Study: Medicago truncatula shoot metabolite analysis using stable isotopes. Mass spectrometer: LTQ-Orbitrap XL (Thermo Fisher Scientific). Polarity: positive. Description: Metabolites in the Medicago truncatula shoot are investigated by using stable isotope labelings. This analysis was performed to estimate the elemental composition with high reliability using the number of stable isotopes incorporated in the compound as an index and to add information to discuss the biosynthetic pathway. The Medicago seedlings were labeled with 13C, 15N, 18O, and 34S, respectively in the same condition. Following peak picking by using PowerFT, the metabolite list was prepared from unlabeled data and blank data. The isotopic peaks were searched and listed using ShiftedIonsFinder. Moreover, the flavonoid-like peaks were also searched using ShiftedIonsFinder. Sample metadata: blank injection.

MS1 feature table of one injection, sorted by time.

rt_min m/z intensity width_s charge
47.17 699.488 5.5e4 446 -
47.20 758.538 4.7e4 30 1
47.23 758.545 5.4e4 82 1
47.32 717.527 3.6e5 351 1
47.32 599.505 1.7e5 527 -
47.32 711.461 4.8e4 399 -
47.47 279.160 1.7e5 16 1
47.47 149.024 6.2e4 13 -
47.50 305.172 8.9e4 15 -
47.62 611.185 4.4e4 261 -
47.89 714.471 6.6e4 408 -
47.92 751.295 1.6e5 13 1
47.92 746.340 6.7e4 13 1
47.95 610.185 1.1e5 306 -
47.95 283.264 4.5e4 531 -
48.01 604.386 4.4e4 13 -
48.05 609.341 9.2e4 13 1
48.05 634.454 4.2e4 20 1
48.14 298.275 2.6e5 11 1
48.14 280.264 1.7e5 11 1
48.14 320.257 1.4e5 11 1
48.20 272.259 5.9e4 26 -
48.26 631.274 1.1e5 13 1
48.26 626.318 8.7e4 13 1
48.32 459.236 4.2e4 17 -
48.41 329.288 4.8e4 533 -
48.47 226.159 1.3e5 11 1
48.57 651.243 1.9e5 11 1
48.57 646.287 1.4e5 11 1
48.60 425.375 5.9e4 22 1
48.88 443.241 4.5e4 15 1
48.92 284.295 2.9e5 27 1
48.95 391.285 4.2e5 46 1
49.01 758.547 4.5e4 27 -
49.04 272.259 4.4e4 23 -
49.08 425.215 9.8e4 16 1
49.08 403.233 4.1e4 12 -
49.27 327.272 3.5e5 554 1
49.27 286.275 5.1e4 14 -
49.33 310.311 2.4e5 27 1
49.33 368.426 4.6e4 23 -
49.33 746.527 4.0e4 14 -
49.43 532.356 7.4e4 39 1
49.43 965.416 4.6e4 20 1
49.46 487.298 9.0e4 41 -
49.53 504.325 1.8e5 39 1
49.53 702.501 5.4e4 16 1
49.53 509.280 5.4e4 43 -
49.53 985.384 4.5e4 12 1
49.56 587.362 4.7e4 39 -
49.69 658.475 6.0e4 14 1
49.69 443.241 5.7e4 20 1
49.83 646.287 2.2e5 14 1
49.83 337.144 9.1e4 14 -
49.86 651.242 2.6e5 12 1
49.86 463.131 1.2e5 10 1
49.86 445.121 4.1e4 12 -
49.89 614.448 5.7e4 16 -
49.99 1071.860 4.7e4 188 1
50.03 644.496 6.3e4 12 1
50.06 570.422 5.8e4 16 -
50.10 1070.856 6.7e4 221 -
50.16 600.469 9.1e4 12 1
50.20 702.215 4.9e5 28 1
50.26 526.396 5.0e4 16 -
50.33 556.443 1.0e5 12 1
50.44 286.274 5.8e4 14 -
50.47 512.416 1.3e5 12 1
50.50 714.508 2.9e5 476 1
50.50 690.508 2.3e5 470 -
50.50 965.416 7.5e4 14 1
50.57 985.384 1.1e5 15 1
50.57 980.429 5.0e4 12 1
50.61 468.390 1.2e5 12 1
50.64 473.346 4.8e4 12 -
50.75 424.364 1.2e5 13 1
50.75 429.319 7.3e4 13 -
50.85 380.338 7.7e4 13 -
50.85 385.293 6.1e4 13 -
50.85 363.311 4.1e4 13 -
50.89 445.257 5.4e4 15 -
50.92 865.363 8.0e4 19 1
50.96 860.408 4.9e4 17 1
50.96 336.311 4.1e4 15 -
51.14 885.332 8.1e4 13 1
51.14 880.377 4.7e4 13 1
51.28 336.327 7.4e4 28 1
51.35 461.331 1.1e5 108 1
51.39 445.257 5.7e4 17 1
51.43 415.043 1.1e5 22 1
51.43 353.121 8.9e4 15 -
51.46 427.246 3.0e5 11 1
51.46 422.291 1.5e5 11 1
51.46 405.264 1.4e5 11 1
51.46 172.116 4.7e4 15 -
51.46 450.322 4.6e4 11 -
51.50 127.112 4.9e4 11 -
51.53 429.262 4.5e4 13 -
51.61 280.264 2.3e5 13 1
51.61 730.530 4.1e4 151 -
51.64 985.385 1.2e5 13 1
51.64 980.429 4.9e4 13 1
51.64 669.532 4.2e4 180 -
51.72 702.553 5.7e4 149 -
51.95 728.524 3.1e5 308 1
51.98 865.363 1.5e5 16 1
51.98 860.408 6.5e4 16 1
51.98 720.564 5.0e4 183 -
52.02 336.327 2.0e5 16 1
52.06 376.319 5.9e4 16 -
52.14 880.377 1.1e5 11 1
52.18 885.332 2.6e5 11 1
52.18 455.226 4.4e4 437 -
52.21 655.552 1.6e5 379 -
52.21 653.537 1.2e5 401 1
52.21 422.291 7.2e4 41 1
52.21 741.469 6.0e4 135 -
52.25 127.112 5.3e4 13 -
52.32 725.519 1.2e5 219 -
52.36 733.479 1.7e5 424 -
52.36 709.525 1.3e5 290 -
52.36 656.556 7.3e4 371 -
52.36 515.247 5.0e4 379 -
52.36 1199.506 4.5e4 13 1
52.36 489.232 4.1e4 215 -
52.40 403.195 4.3e4 393 -
52.40 487.216 4.1e4 110 -
52.47 533.258 4.3e4 236 -
52.50 427.246 2.5e5 43 1
52.50 405.264 6.1e4 13 1
52.74 554.177 6.6e5 12 1
52.74 371.102 2.7e5 12 1
52.74 537.150 1.3e5 12 1
52.74 519.140 8.2e4 12 1
52.74 223.064 4.1e4 12 -
52.81 924.272 3.8e5 55 1
52.81 429.262 6.8e4 17 1
52.93 361.235 5.2e4 14 -
53.05 374.304 1.8e5 21 1
53.05 352.322 1.1e5 21 1
53.05 445.257 6.0e4 19 1
53.13 885.332 2.0e5 11 1
53.13 880.376 7.7e4 11 1
53.32 1219.474 4.1e4 14 1
53.47 723.504 6.2e4 347 -
53.63 1099.453 7.8e4 18 1
53.70 1119.422 7.0e4 11 1
53.89 828.685 4.6e4 148 -
54.24 826.678 3.1e5 181 1
54.24 848.660 1.6e5 169 1
54.35 1001.288 1.4e5 74 -
54.66 998.290 3.6e5 74 1
54.66 1002.287 6.5e4 76 -
54.66 1099.453 6.4e4 14 1
54.66 1003.246 4.7e4 69 1
54.70 1072.310 5.0e4 90 1
54.74 1119.422 1.1e5 14 1
54.82 256.264 1.1e5 18 1
55.01 584.474 4.7e4 18 1
55.15 540.448 4.6e4 15 1
55.23 496.422 4.7e4 17 -
55.26 282.280 1.5e6 17 1
55.33 452.396 4.7e4 13 -
55.33 457.351 4.5e4 13 1
55.37 413.324 4.5e4 15 -
55.40 628.196 1.2e6 13 1
55.40 371.102 1.2e5 13 1
55.40 633.151 5.1e4 13 1
55.40 611.170 4.8e4 13 -
55.40 445.121 4.1e4 13 -
55.40 223.064 4.0e4 13 -
55.44 686.440 6.4e4 57 -
55.48 708.513 1.1e5 82 -
55.51 663.455 7.4e4 57 1
55.59 763.519 1.2e5 59 -
55.63 680.482 2.1e5 62 -
55.74 685.437 1.4e5 57 -
55.74 681.485 8.8e4 59 -
55.74 764.522 6.1e4 55 1
55.92 850.253 3.1e5 27 1
55.96 776.234 6.7e5 20 1
55.96 781.189 4.8e4 18 1
55.96 1119.422 4.2e4 16 1
56.11 282.280 4.1e4 22 -
56.22 700.236 7.7e4 35 1
56.29 471.106 8.7e4 17 1
56.29 409.184 4.3e4 24 -
56.47 611.186 4.9e5 58 -
56.61 610.185 1.0e6 64 -
56.61 612.182 3.0e5 64 -
56.75 354.337 7.3e4 19 -
56.75 376.319 6.5e4 19 1
56.85 693.529 9.8e5 296 -
56.85 695.545 2.7e5 296 -
56.92 717.446 2.9e5 8 -
56.92 804.553 1.3e5 8 -
56.92 781.557 1.2e5 8 -
